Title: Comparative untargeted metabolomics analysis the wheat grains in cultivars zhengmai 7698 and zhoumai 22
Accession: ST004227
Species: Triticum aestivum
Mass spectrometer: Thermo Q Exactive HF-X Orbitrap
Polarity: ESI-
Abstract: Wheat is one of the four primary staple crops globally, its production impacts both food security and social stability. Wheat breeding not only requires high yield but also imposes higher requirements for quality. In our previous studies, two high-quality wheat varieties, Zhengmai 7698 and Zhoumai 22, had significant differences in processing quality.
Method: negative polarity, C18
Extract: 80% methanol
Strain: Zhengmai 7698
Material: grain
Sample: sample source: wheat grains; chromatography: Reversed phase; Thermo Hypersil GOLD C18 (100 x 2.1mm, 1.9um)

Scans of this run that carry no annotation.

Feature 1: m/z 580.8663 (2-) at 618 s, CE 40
strong (>30%): 104.9527 295.2643 520.3416 300.9846 308.9182 240.9286 112.9846
medium (5-30%): 710.7050 255.2364 102.9561 256.2383 172.9418 384.5412 225.0788 281.2521 284.1192 513.3130 435.4872 152.9966 348.2963 179.9614 180.8429 144.8593

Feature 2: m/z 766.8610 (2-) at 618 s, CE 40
strong (>30%): 279.2330
medium (5-30%): 300.9909 281.2491 277.2179
weak (<5%): 255.2321 504.3138 168.0423 224.0688 710.7340 279.1967 1117.5476 256.2362 560.9512 254.5764 138.0991 542.5175 342.6619 392.1924 265.3727

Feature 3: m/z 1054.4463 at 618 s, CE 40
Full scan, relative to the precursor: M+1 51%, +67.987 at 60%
strong (>30%): 300.9926
medium (5-30%): 439.2864 255.2355 558.6605 520.8450 712.0019 661.7886 494.5005 877.6284 779.0010 235.2518

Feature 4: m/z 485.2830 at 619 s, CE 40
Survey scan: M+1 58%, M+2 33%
strong (>30%): 485.2830
medium (5-30%): 215.0576 215.0309 300.9865 469.2564
weak (<5%): 53.9199 349.2333 102.9558

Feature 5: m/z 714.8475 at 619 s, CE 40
strong (>30%): 255.2329 152.9950 78.9579
medium (5-30%): 279.2326 300.9904
weak (<5%): 458.2692 96.9686 255.2076

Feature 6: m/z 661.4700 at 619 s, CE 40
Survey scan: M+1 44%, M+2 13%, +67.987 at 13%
strong (>30%): 213.9878 661.4670
medium (5-30%): 301.0043 175.0414 133.0294 134.0371 326.7981 160.0170 511.3034 111.8607 343.3754

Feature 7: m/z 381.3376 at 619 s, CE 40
strong (>30%): 381.3428
medium (5-30%): 300.9823 363.3329 174.9576 75.0080 96.9597 340.9889 146.9617 313.2436 255.2343
weak (<5%): 244.9485 241.1833 335.3357 198.0505 55.0706 360.9973 187.0851 95.0050

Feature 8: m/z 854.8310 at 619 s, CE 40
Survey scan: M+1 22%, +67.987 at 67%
strong (>30%): 300.9821 221.6434 221.6654 301.0377
medium (5-30%): 308.7452

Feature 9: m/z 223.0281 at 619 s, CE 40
strong (>30%): 223.0280
medium (5-30%): 74.9896 149.0086
weak (<5%): 206.9965 93.0003 202.9952 182.9894 112.9855 116.9959 154.9945 158.9881

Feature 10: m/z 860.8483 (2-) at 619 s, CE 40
strong (>30%): 213.3808 300.9837
medium (5-30%): 213.4063 167.5091 747.5875 119.9466 208.4234

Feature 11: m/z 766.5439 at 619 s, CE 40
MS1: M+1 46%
strong (>30%): 279.2326 300.9775
medium (5-30%): 711.1528 301.0186 78.9584 159.0239 277.2219 66.0743 146.9339 324.3387
weak (<5%): 105.0431 63.0590 56.9003

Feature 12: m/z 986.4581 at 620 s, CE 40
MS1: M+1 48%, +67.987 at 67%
strong (>30%): 213.8221 213.8482 300.9987
medium (5-30%): 255.2342 714.5229 292.1286 177.2245 116.0323 129.1209

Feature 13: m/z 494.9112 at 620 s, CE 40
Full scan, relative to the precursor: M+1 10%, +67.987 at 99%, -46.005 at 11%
strong (>30%): 112.9846 290.9497 213.8347 222.9608 213.7950
medium (5-30%): 154.9750 301.0090 86.9862 300.9680 426.3712 213.8730 269.2545 287.8683 288.0685 385.3275 213.9113 213.7631

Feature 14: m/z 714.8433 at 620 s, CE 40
strong (>30%): 255.2332 152.9950 78.9579
weak (<5%): 279.2345 458.2689 300.9725 96.9688 255.2071 301.0267 525.1484 361.4099 476.2773 255.2973 194.0426

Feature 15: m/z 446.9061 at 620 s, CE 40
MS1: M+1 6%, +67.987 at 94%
strong (>30%): 174.9554 146.9603 242.9433
medium (5-30%): 213.9824 310.9369
weak (<5%): 300.9796 199.1717 118.9661 95.9668 223.1101 406.9961 159.2031

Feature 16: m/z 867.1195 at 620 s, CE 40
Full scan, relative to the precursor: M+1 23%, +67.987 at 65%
strong (>30%): 300.9765 709.9493 301.0181
medium (5-30%): 588.2077 596.0195 177.7801 122.8847

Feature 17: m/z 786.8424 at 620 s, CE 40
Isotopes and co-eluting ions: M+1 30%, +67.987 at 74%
strong (>30%): 216.0076 300.9876
medium (5-30%): 331.6716 482.7292 374.9576

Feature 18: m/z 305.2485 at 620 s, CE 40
strong (>30%): 305.2488 174.9553 146.9603
medium (5-30%): 301.0073 264.9934 300.9637 216.9918 284.9992 118.9659
weak (<5%): 244.9850 217.0140 140.9955 128.0482 74.9310

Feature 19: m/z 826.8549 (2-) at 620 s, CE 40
strong (>30%): 279.2331 766.5402
medium (5-30%): 300.9815 281.2491
weak (<5%): 279.2684 277.2166 168.0415 710.5784 504.3061 1649.5806 912.9053 1308.3046 661.3196 155.9204 881.8906

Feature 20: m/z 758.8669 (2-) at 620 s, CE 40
strong (>30%): 213.9639 213.9374 300.9823
medium (5-30%): 187.0549 152.9942 475.9740 477.1364 698.3457 288.0846 435.4392 145.7414

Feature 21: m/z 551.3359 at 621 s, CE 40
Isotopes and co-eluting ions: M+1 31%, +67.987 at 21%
strong (>30%): 255.2330 551.3344 78.9579 300.9754 152.9971 159.1039 391.2332
medium (5-30%): 295.0961 409.2423 112.9857 354.0198 54.9071 50.9549

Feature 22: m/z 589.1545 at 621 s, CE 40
strong (>30%): 112.9845 248.9605
medium (5-30%): 316.9479 180.9724 385.1913
weak (<5%): 384.9343 174.9555 300.9757 146.9620 242.9457 453.1826 301.0156

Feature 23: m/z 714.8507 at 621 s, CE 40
strong (>30%): 255.2329 152.9950
medium (5-30%): 78.9578 300.9940
weak (<5%): 458.2713 279.2341 255.2017 255.2640 711.1003 710.9703 96.9687 255.2069 189.8299 192.9578

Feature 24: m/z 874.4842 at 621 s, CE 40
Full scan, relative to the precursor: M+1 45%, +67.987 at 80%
strong (>30%): 213.9473
medium (5-30%): 300.9950 300.9583 517.7498 122.9319

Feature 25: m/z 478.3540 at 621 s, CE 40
strong (>30%): 166.0504 300.9863
medium (5-30%): 124.0406 478.3593 112.0404 184.0615 432.3959 78.9584 281.2484 87.0805 108.0921 59.0131 95.0035 52.9233

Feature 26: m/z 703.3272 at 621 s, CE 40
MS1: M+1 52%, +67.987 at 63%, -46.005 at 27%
strong (>30%): 301.0036 339.1980 112.9856 158.9369 248.1483
medium (5-30%): 71.8991 129.8761

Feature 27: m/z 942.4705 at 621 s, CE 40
strong (>30%): 300.9940
medium (5-30%): 211.8821 176.9960 109.9777 159.1671

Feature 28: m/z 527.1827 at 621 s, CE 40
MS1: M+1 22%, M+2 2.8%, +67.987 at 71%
strong (>30%): 112.9846 323.2206 255.2331
medium (5-30%): 180.9724 391.2093 248.9607 300.9918
weak (<5%): 459.2035 255.2057 323.1803

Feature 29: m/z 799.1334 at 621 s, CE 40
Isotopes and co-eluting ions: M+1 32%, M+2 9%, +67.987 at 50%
strong (>30%): 301.0070 710.7084 300.9652 112.9850
medium (5-30%): 255.2355 268.1847 112.9769 302.0910

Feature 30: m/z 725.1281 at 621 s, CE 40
strong (>30%): 213.9458 213.9198 300.9810
medium (5-30%): 301.0196 112.9855 268.7454 310.9792 215.9716 526.4716 255.2353

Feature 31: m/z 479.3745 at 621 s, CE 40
strong (>30%): 301.0011 137.0613 419.3594 166.0520
medium (5-30%): 151.0773 113.0972 114.8862

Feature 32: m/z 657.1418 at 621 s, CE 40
strong (>30%): 300.9713 112.9853 301.0150 316.9516 248.9609
medium (5-30%): 416.4168 291.1415 539.3135 76.0270

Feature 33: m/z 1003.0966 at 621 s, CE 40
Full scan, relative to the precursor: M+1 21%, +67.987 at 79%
strong (>30%): 300.9655 221.6480 221.6691 301.0251 99.0652
medium (5-30%): 272.5954 221.6998 177.4166 251.4057 78.5691 73.2355

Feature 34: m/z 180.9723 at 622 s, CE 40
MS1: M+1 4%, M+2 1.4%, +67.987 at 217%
strong (>30%): 112.9845
weak (<5%): 149.0089 59.0131 89.0239

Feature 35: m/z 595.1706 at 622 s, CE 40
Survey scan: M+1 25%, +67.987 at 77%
strong (>30%): 112.9846 323.2205 255.2331
medium (5-30%): 248.9608 180.9725 391.2085 459.1977 300.9986
weak (<5%): 316.9519 99.9253 374.9431 247.7836

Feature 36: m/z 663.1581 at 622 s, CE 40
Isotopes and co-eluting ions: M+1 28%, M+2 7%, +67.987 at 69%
strong (>30%): 214.8276 112.9845
medium (5-30%): 300.9899 255.2365 323.2250 385.1953 180.9746 175.0408 160.0174 133.0291 248.9630 459.2040 595.4349 391.2095 307.7179 304.8781 75.0738 282.3270 497.5114 437.1801 116.0386

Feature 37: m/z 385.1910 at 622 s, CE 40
strong (>30%): 112.9845 385.1911
medium (5-30%): 180.9725 248.9605 355.1804
weak (<5%): 118.9654 353.1649 160.9764 146.9601 300.9706 357.1960 301.0140 255.2337 172.9761 369.1608

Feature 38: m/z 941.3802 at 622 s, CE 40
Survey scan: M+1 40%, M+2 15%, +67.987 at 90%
strong (>30%): 300.9829 710.9136
medium (5-30%): 112.9850 323.2236 255.2341 224.1441 155.9748 692.5338 108.0813

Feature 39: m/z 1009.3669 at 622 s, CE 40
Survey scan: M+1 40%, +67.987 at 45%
strong (>30%): 214.1536 214.1275 300.9873
medium (5-30%): 112.9852 255.2348 260.7112 819.8458 219.0570 403.0474 481.5470 196.2208 100.0951 174.1520 226.8026

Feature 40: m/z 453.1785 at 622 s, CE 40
strong (>30%): 112.9845 248.9605
medium (5-30%): 180.9724 385.1910 174.9556
weak (<5%): 146.9599 316.9488 300.9709 355.1843 109.0656 118.9661 301.0125 409.3166 357.1998
